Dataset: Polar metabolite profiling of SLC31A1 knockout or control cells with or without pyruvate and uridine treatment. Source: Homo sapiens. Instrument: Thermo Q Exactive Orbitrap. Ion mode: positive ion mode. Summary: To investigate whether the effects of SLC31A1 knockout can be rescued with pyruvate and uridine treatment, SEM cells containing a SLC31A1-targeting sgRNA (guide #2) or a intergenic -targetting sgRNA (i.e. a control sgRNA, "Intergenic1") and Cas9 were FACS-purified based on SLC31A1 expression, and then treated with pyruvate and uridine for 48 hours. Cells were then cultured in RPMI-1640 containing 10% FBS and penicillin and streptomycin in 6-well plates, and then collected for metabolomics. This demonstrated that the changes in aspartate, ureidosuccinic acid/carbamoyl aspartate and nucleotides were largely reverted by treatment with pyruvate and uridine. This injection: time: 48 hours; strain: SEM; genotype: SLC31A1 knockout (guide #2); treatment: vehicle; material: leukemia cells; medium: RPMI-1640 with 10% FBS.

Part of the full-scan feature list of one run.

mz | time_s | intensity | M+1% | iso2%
634.815 | 1076 | 5.2e5 | - | -
926.782 | 1076 | 4.9e5 | - | -
959.749 | 1076 | 4.5e5 | - | -
656.798 | 1076 | 4.5e5 | - | -
106.971 | 1076 | 4.5e5 | - | -
720.770 | 1078 | 1.8e6 | - | -
764.730 | 1078 | 1.1e6 | - | -
128.993 | 1078 | 1.0e6 | - | -
864.776 | 1078 | 7.2e5 | - | -
274.898 | 1078 | 5.6e5 | - | -
862.804 | 1078 | 4.4e5 | - | -
235.921 | 1079 | 2.6e6 | - | -
341.884 | 1079 | 2.0e6 | - | -
844.766 | 1079 | 9.3e5 | - | -
791.787 | 1079 | 5.5e5 | - | -
448.849 | 1079 | 5.2e5 | - | -
104.008 | 1079 | 5.1e5 | - | -
612.833 | 1079 | 5.0e5 | - | -
674.831 | 1079 | 5.0e5 | - | -
128.915 | 1080 | 9.7e5 | - | -
128.961 | 1080 | 8.1e5 | - | -
749.794 | 1080 | 4.5e5 | - | -
105.042 | 1082 | 4.6e5 | - | -
144.927 | 1083 | 2.5e6 | - | -
146.165 | 1085 | 1.4e6 | - | -
129.139 | 1086 | 4.4e5 | - | -
78.955 | 1089 | 5.8e5 | - | -
396.846 | 1094 | 2.4e6 | 5 | 6
462.819 | 1094 | 1.3e6 | - | -
130.958 | 1094 | 1.1e6 | - | -
74.096 | 1094 | 9.4e5 | - | -
418.855 | 1094 | 7.7e5 | - | -
502.812 | 1094 | 6.8e5 | - | -
568.781 | 1094 | 6.3e5 | - | -
480.856 | 1094 | 5.2e5 | - | -
502.838 | 1094 | 5.2e5 | - | -
542.857 | 1094 | 4.9e5 | - | -
290.884 | 1095 | 7.3e6 | 2 | 6
356.855 | 1095 | 3.8e6 | 4 | 7
334.873 | 1095 | 1.4e6 | - | -
